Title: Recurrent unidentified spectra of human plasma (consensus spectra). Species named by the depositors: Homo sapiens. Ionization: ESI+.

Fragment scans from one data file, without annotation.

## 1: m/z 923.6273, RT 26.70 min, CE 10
#Mass,rel. int.
922.671,8
923.626,999

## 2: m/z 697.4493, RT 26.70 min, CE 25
#Mass,rel. int.
86.096,52
89.059,103
133.086,76
146.982,999
147.985,66
184.073,178
283.263,115
311.294,161
572.474,118
697.453,961

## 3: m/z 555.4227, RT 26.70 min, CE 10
#Mass,rel. int.
313.273,6
371.227,11
555.423,999

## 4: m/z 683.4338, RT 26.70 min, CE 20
#Mass,rel. int.
184.073,10
429.088,13
683.434,999

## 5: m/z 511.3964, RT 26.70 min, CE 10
#Mass,rel. int.
327.201,15
495.389,8
511.397,999

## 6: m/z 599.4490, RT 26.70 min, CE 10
#Mass,rel. int.
313.273,25
599.449,999

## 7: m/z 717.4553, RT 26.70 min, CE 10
#Mass,rel. int.
184.073,100
575.504,8
717.455,999

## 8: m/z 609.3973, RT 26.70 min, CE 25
#Mass,rel. int.
59.049,209
69.046,917
80.949,571
89.061,230
95.087,176
104.107,191
133.088,222
184.078,256
283.253,883
283.273,999

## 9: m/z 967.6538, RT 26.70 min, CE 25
#Mass,rel. int.
59.049,11
86.096,14
87.044,22
89.060,39
104.107,13
133.086,26
177.112,11
311.296,13
312.297,11
967.654,999

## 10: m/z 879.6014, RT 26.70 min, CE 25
#Mass,rel. int.
86.096,6
87.044,12
89.060,42
133.086,42
177.112,12
184.073,90
227.201,7
305.980,15
593.239,6
879.601,999

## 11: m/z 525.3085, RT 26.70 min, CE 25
#Mass,rel. int.
89.060,128
104.107,179
133.086,155
184.073,215
226.037,95
227.201,308
327.202,112
383.173,432
507.298,195
525.311,999

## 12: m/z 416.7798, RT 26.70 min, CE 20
#Mass,rel. int.
104.107,18
155.010,32
184.073,52
263.237,35
339.163,27
343.194,999
344.198,152
361.205,31
384.221,31
416.780,898

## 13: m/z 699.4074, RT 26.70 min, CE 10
#Mass,rel. int.
133.085,5
178.229,59
184.073,362
287.078,6
311.293,5
320.147,5
331.855,5
336.283,6
573.399,31
699.407,999

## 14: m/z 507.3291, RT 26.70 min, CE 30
#Mass,rel. int.
507.329,999

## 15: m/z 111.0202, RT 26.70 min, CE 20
#Mass,rel. int.
77.999,23
78.999,27
82.065,23
87.004,240
88.004,999
95.012,20
97.010,614
100.013,24
106.015,22
111.020,77

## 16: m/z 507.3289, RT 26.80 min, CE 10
#Mass,rel. int.
506.360,49
507.329,999

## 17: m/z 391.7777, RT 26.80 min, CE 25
#Mass,rel. int.
184.072,39
362.259,378
362.761,149
363.262,24
371.264,999
371.766,393
372.267,68
382.772,83
383.274,34
391.778,204

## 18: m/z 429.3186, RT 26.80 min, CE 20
#Mass,rel. int.
87.044,13
89.059,14
133.086,13
165.091,17
271.154,29
272.157,8
359.028,32
360.028,8
367.194,9
429.318,999

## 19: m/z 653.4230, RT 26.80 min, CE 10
#Mass,rel. int.
283.262,6
653.426,999

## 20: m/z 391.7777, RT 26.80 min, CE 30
#Mass,rel. int.
184.073,111
264.268,108
362.259,999
362.761,373
363.262,63
371.264,635
371.766,239
382.772,204
383.274,82
391.778,123

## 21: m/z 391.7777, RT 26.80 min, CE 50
#Mass,rel. int.
86.095,501
93.069,163
104.106,290
172.951,160
180.956,194
184.072,210
198.967,999
216.978,522
221.983,190
264.268,448

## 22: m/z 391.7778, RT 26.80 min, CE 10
#Mass,rel. int.
371.264,999
371.766,377
372.267,63
380.270,16
391.777,289

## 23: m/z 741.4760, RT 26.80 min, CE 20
#Mass,rel. int.
86.096,87
89.059,96
133.085,102
184.073,670
283.263,134
311.294,174
313.274,139
599.502,168
600.507,58
741.479,999

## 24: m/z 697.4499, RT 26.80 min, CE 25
#Mass,rel. int.
89.060,12
133.086,12
146.982,10
184.074,18
283.263,11
311.295,47
413.266,10
513.448,16
514.456,13
697.453,999

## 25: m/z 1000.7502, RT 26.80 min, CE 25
#Mass,rel. int.
89.060,21
133.086,15
184.073,13
227.201,999
228.204,58
255.232,983
256.235,67
271.227,16
299.258,14

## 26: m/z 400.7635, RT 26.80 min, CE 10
#Mass,rel. int.
184.073,76
371.245,171
379.752,80
380.251,999
380.752,444
381.249,344
389.256,910
389.758,363
390.255,307
400.764,638

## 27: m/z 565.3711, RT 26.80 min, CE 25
#Mass,rel. int.
69.046,42
80.949,110
89.061,33
104.107,999
105.112,75
184.068,78
184.078,95
283.253,59
283.273,69
529.402,28

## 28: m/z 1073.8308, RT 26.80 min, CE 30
#Mass,rel. int.
86.092,716
104.103,694
184.069,517
198.085,446
462.795,568
502.496,437
520.506,775
693.010,447
722.547,999
723.048,711

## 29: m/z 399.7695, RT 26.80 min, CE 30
#Mass,rel. int.
86.095,274
184.072,999
256.002,288
293.151,318
321.210,350
339.220,673
370.246,606
370.747,228
379.251,158
390.759,187

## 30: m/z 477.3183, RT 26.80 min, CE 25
#Mass,rel. int.
86.096,13
89.060,12
133.086,11
441.373,7
450.202,5
459.383,8
460.187,9
477.319,999

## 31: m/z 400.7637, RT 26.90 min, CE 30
#Mass,rel. int.
57.070,18
71.086,17
86.096,53
95.086,20
184.073,999
185.077,40
256.003,22
264.268,35
293.151,112
300.159,34

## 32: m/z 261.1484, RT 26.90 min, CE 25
#Mass,rel. int.
57.070,121
71.086,87
121.029,57
149.023,999
150.027,49
196.974,980
214.985,347
219.990,712
220.994,53
238.001,148

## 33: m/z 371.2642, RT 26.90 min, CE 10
#Mass,rel. int.
89.058,185
133.085,415
177.111,365
227.127,999
228.130,177
327.201,122
353.268,215
355.070,256
355.195,153
371.265,712

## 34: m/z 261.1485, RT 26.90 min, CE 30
#Mass,rel. int.
57.070,76
71.086,45
121.029,67
149.023,543
168.980,57
196.974,999
197.978,47
214.985,365
219.990,308
238.001,64

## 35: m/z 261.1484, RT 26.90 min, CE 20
#Mass,rel. int.
57.070,75
71.086,60
149.023,686
150.027,38
194.011,25
196.974,433
214.985,113
219.990,999
220.994,70
238.001,150

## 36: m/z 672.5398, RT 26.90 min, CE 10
#Mass,rel. int.
133.084,5
184.071,12
459.279,26
529.373,59
655.513,80
656.517,10
672.539,999

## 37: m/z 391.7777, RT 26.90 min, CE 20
#Mass,rel. int.
184.073,14
362.259,65
362.761,26
371.264,999
371.766,389
372.267,72
380.270,13
382.772,16
391.777,210

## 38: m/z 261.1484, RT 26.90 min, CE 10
#Mass,rel. int.
57.070,39
71.086,51
149.023,477
150.027,27
178.963,10
196.974,13
219.990,999
220.994,67
238.001,77

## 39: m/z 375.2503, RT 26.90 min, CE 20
#Mass,rel. int.
293.179,7
311.189,15
335.167,15
375.250,999

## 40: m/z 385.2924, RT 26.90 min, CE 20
#Mass,rel. int.
87.044,18
89.060,14
103.039,9
133.086,11
184.073,20
311.189,13
343.194,48
344.198,54
345.210,13
385.292,999

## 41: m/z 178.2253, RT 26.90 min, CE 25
#Mass,rel. int.
95.060,337
114.971,250
119.085,322
127.980,234
137.082,999
137.987,260
145.990,265
150.996,281
155.975,347
169.006,245

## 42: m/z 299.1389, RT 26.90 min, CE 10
#Mass,rel. int.
283.175,9
299.139,999

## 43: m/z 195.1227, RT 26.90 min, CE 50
#Mass,rel. int.
70.065,176
70.958,253
71.940,193
72.937,999
88.968,173
90.948,829
108.958,270
113.964,319
131.974,363
149.985,187

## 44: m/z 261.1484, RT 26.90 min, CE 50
#Mass,rel. int.
57.935,194
65.038,232
121.028,180
140.984,999
149.023,313
164.001,145
168.979,923
186.990,346
191.995,143
196.974,749

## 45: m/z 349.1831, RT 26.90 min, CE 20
#Mass,rel. int.
171.120,7
349.183,999

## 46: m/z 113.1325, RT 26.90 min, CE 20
#Mass,rel. int.
54.034,175
70.065,158
71.061,290
71.086,317
83.061,999
86.071,142
89.002,187
95.061,108
96.081,117
98.007,192

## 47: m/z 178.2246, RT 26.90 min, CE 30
#Mass,rel. int.
68.050,182
95.060,658
96.056,92
114.971,131
119.086,103
120.056,104
127.980,151
132.959,133
137.082,999
145.990,154

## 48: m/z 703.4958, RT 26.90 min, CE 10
#Mass,rel. int.
87.043,7
133.085,10
184.073,99
227.200,20
503.304,14
703.496,999

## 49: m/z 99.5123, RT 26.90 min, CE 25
#Mass,rel. int.
55.054,30
56.049,35
57.045,12
57.935,999
58.029,53
58.065,31
58.932,22
72.081,25
75.945,33
82.065,28

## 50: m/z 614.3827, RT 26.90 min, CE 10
#Mass,rel. int.
57.070,53
71.085,101
149.023,25
372.186,40
418.746,25
419.245,31
428.249,26
478.329,32
558.319,26
614.383,999

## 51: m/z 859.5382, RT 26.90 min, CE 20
#Mass,rel. int.
86.093,32
146.979,19
184.070,128
185.074,10
283.017,11
675.531,37
676.534,20
799.523,35
800.526,24
859.537,999

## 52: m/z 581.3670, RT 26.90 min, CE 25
#Mass,rel. int.
69.046,910
80.949,856
82.946,361
89.061,707
121.067,465
133.089,496
184.068,467
184.078,662
283.253,972
283.273,999

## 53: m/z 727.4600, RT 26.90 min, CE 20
#Mass,rel. int.
86.095,19
146.980,8
184.072,41
337.273,35
363.288,10
390.276,8
543.494,23
667.486,70
668.489,21
727.460,999

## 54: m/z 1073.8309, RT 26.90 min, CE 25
#Mass,rel. int.
86.092,156
104.103,276
184.069,160
198.085,189
520.506,110
693.010,185
693.511,97
722.546,999
723.048,624
723.549,130

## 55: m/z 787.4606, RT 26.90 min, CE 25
#Mass,rel. int.
69.046,699
87.046,142
89.061,446
133.089,334
184.068,881
184.078,999
311.283,551
311.306,562
312.286,147
312.309,142

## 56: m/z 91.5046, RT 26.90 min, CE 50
#Mass,rel. int.
57.935,999
59.930,583
65.038,104
74.937,55

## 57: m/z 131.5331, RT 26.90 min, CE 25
#Mass,rel. int.
56.965,33
60.045,29
78.999,32
79.018,119
87.004,46
88.005,999
97.010,54
111.021,113
115.964,117
116.972,33

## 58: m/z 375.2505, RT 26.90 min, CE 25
#Mass,rel. int.
90.977,9
375.251,999

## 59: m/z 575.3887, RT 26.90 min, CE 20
#Mass,rel. int.
184.073,434
370.245,267
371.245,999
371.747,346
380.250,876
380.752,380
389.256,730
400.764,280
463.264,378
575.390,329

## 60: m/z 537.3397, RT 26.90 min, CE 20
#Mass,rel. int.
89.060,89
121.064,59
122.068,26
133.086,70
134.089,22
165.091,47
166.094,24
184.073,28
299.062,19
537.341,999

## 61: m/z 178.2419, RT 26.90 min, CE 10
#Mass,rel. int.
95.060,20
110.071,22
113.964,64
136.087,47
137.082,999
137.964,185
137.987,43
138.066,37
155.975,181
161.082,41

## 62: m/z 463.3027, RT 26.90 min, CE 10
#Mass,rel. int.
463.253,11
463.303,999

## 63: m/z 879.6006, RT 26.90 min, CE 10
#Mass,rel. int.
184.073,156
185.076,11
879.602,999

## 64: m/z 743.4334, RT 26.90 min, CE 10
#Mass,rel. int.
133.085,34
177.111,18
178.230,10
184.073,82
311.293,26
617.425,28
743.433,999

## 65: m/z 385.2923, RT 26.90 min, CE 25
#Mass,rel. int.
87.044,12
89.060,10
97.065,6
103.039,7
133.086,6
184.073,9
343.195,7
344.197,10
345.210,9
385.292,999

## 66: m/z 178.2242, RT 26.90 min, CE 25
#Mass,rel. int.
55.935,241
114.972,999
119.086,272
127.980,628
132.959,302
137.082,698
137.988,278
145.990,519
155.934,228
155.975,588

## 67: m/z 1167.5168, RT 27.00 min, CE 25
#Mass,rel. int.
86.095,18
184.072,43
297.122,357
298.126,22
299.138,314
300.142,21
565.243,14
571.254,78
583.254,999
584.258,152

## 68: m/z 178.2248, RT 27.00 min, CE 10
#Mass,rel. int.
89.059,56
111.968,33
112.966,60
114.971,91
119.085,63
137.082,336
137.964,109
137.987,251
155.975,999
161.132,30

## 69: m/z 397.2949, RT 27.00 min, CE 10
#Mass,rel. int.
71.085,21
89.060,42
133.086,38
147.101,23
165.091,31
177.112,28
184.073,19
271.154,999
272.157,84
397.295,519

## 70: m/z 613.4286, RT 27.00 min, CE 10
#Mass,rel. int.
612.500,25
612.544,5
612.606,15
613.429,999
613.554,52

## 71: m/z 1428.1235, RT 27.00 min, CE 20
#Mass,rel. int.
86.097,333
184.074,999
185.077,70
198.089,227
542.490,72
666.483,264
667.487,125
725.557,953
726.560,616
727.564,40

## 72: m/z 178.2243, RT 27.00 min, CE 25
#Mass,rel. int.
68.049,60
81.070,64
95.060,307
114.972,180
119.086,83
127.980,125
132.959,61
137.082,999
145.990,132
155.975,115

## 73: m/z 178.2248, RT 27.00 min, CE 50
#Mass,rel. int.
51.939,291
55.934,882
68.049,514
68.942,999
91.054,471
95.060,385
119.085,335
132.959,737
152.062,263
169.065,572

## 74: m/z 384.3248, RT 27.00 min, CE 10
#Mass,rel. int.
69.070,23
184.073,999
185.077,32
236.237,35
262.253,401
263.256,58
264.268,84
340.358,50
349.286,20
384.324,639

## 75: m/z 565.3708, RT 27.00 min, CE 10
#Mass,rel. int.
564.433,30
564.543,12
564.647,8
565.333,22
565.372,999

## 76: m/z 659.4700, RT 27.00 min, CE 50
#Mass,rel. int.
57.067,26
71.083,23
86.094,25
89.057,147
133.083,22
184.071,31
227.198,165
228.202,40
375.198,145
659.470,999

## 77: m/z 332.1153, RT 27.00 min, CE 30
#Mass,rel. int.
57.070,36
81.070,31
91.054,31
119.085,46
196.974,999
197.978,44
214.985,146
219.990,607
220.993,37
238.001,44

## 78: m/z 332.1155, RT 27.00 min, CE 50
#Mass,rel. int.
67.054,51
91.054,120
119.085,71
140.984,245
168.979,487
186.990,218
191.995,74
196.974,999
214.985,145
219.990,134

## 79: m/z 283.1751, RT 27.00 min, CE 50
#Mass,rel. int.
55.054,69
57.069,246
67.054,70
89.059,406
134.096,999
135.099,133
198.079,91
210.128,62
212.094,72
213.102,79

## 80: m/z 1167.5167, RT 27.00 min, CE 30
#Mass,rel. int.
86.096,165
104.107,72
184.073,515
297.123,999
298.127,87
299.139,851
565.245,61
571.254,121
583.255,906
584.258,157

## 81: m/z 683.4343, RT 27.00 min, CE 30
#Mass,rel. int.
86.097,135
146.982,139
184.073,136
264.269,57
355.070,16
359.028,27
500.444,324
501.447,50
624.437,31
683.434,999

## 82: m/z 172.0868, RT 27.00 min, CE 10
#Mass,rel. int.
126.091,5
130.050,19
154.086,7
154.134,5
172.087,999

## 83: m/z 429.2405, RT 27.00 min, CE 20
#Mass,rel. int.
57.070,77
71.086,90
149.023,79
163.112,73
165.091,999
184.073,193
205.122,98
271.154,153
359.029,229
429.240,313

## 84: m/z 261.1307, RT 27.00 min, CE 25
#Mass,rel. int.
260.093,6
261.131,999
261.220,11

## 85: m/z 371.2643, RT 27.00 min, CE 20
#Mass,rel. int.
89.060,227
133.086,206
147.117,121
148.120,156
162.136,159
184.073,350
312.298,538
362.259,933
362.761,419
371.265,999

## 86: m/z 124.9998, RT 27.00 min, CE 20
#Mass,rel. int.
81.045,6
82.065,11
83.061,13
84.045,10
84.081,7
96.081,6
97.076,7
98.984,546
116.995,21
125.000,999

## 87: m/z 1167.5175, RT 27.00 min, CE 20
#Mass,rel. int.
184.072,25
297.122,52
299.137,141
571.254,64
583.254,999
584.257,142

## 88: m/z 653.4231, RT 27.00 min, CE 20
#Mass,rel. int.
81.068,7
89.058,13
95.084,7
133.084,18
184.072,50
283.262,30
311.293,49
653.426,999

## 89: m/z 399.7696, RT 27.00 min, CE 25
#Mass,rel. int.
86.096,133
184.073,520
264.269,139
313.205,139
321.210,999
322.213,167
339.221,766
340.224,124
362.237,182
370.245,190

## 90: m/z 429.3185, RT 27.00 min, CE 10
#Mass,rel. int.
271.154,11
411.310,15
412.314,8
429.318,999

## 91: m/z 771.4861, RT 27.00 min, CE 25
#Mass,rel. int.
86.095,22
146.981,158
184.072,549
185.076,27
339.289,11
625.518,6
647.500,84
648.503,8
771.486,999

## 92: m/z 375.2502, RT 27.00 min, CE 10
#Mass,rel. int.
335.167,14
375.250,999

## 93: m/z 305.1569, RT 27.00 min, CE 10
#Mass,rel. int.
305.157,999
305.247,31

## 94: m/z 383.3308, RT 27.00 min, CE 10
#Mass,rel. int.
184.073,15
262.253,6
327.078,8
343.194,192
361.205,8
383.331,999

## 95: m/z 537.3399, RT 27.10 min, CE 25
#Mass,rel. int.
89.060,30
121.065,24
122.068,10
133.086,18
165.091,12
184.073,27
283.263,6
299.062,14
300.062,13
537.341,999

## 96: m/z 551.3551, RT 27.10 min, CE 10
#Mass,rel. int.
550.628,129
551.355,999
551.631,57

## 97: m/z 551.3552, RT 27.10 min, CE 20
#Mass,rel. int.
550.628,121
551.355,999
551.631,54

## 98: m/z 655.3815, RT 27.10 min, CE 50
#Mass,rel. int.
57.067,522
67.051,426
71.083,486
81.067,371
86.094,457
89.057,381
91.051,469
184.071,783
311.293,999
554.301,399

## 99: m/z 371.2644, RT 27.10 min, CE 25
#Mass,rel. int.
72.081,29
89.060,53
133.086,39
184.073,108
264.269,45
311.294,999
312.298,222
362.259,250
362.761,95
371.265,198

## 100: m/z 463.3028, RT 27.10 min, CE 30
#Mass,rel. int.
171.137,8
184.073,7
463.303,999
